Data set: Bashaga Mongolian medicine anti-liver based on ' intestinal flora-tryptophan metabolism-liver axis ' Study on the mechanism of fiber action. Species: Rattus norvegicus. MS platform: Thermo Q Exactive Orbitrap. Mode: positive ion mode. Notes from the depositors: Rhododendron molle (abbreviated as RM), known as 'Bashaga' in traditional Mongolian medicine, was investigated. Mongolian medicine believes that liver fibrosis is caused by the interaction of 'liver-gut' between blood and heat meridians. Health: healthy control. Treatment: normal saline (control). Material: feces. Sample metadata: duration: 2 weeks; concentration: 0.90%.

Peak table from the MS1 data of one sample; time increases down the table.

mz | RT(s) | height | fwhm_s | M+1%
172.1698 | 433 | 1.2e5 | 26 | -
109.5158 | 433 | 1.1e5 | 33 | -
347.2218 | 436 | 1.8e6 | 9 | 38
351.2532 | 436 | 1.7e6 | 9 | 25
644.4215 | 436 | 1.6e6 | 13 | 35
550.4466 | 436 | 6.3e5 | 7 | -
165.0912 | 436 | 5.4e5 | 9 | -
296.6366 | 436 | 5.0e5 | 7 | -
237.2214 | 436 | 4.5e5 | 9 | -
267.1369 | 436 | 3.9e5 | 11 | -
890.4954 | 436 | 3.3e5 | 15 | 43
281.2114 | 436 | 1.9e5 | 9 | -
393.2395 | 436 | 1.6e5 | 9 | -
895.4509 | 436 | 1.2e5 | 22 | -
504.3084 | 438 | 3.6e5 | 9 | -
383.3314 | 438 | 3.3e5 | 13 | -
197.1538 | 438 | 3.0e5 | 17 | -
323.2220 | 438 | 1.9e5 | 11 | -
677.3718 | 438 | 1.8e5 | 11 | -
459.3112 | 438 | 1.5e5 | 20 | -
309.3267 | 438 | 1.1e5 | 9 | -
658.4006 | 440 | 2.0e6 | 13 | 30
683.5067 | 440 | 9.6e5 | 11 | 40
339.2896 | 440 | 7.8e5 | 13 | -
357.3001 | 440 | 7.7e5 | 7 | -
371.2585 | 440 | 5.9e5 | 9 | -
333.2038 | 440 | 5.2e5 | 11 | -
407.2944 | 440 | 3.2e5 | 9 | -
265.2527 | 440 | 3.1e5 | 7 | -
601.3121 | 440 | 2.7e5 | 13 | -
663.3560 | 440 | 2.7e5 | 15 | -
746.4891 | 440 | 2.6e5 | 13 | -
662.5283 | 440 | 1.8e5 | 22 | -
253.2164 | 440 | 1.8e5 | 15 | -
672.4158 | 440 | 1.6e5 | 13 | -
289.2163 | 440 | 1.5e5 | 15 | -
649.3769 | 440 | 1.5e5 | 11 | -
155.0104 | 440 | 1.3e5 | 20 | -
257.2112 | 442 | 1.9e6 | 9 | -
325.2375 | 442 | 9.4e5 | 9 | -
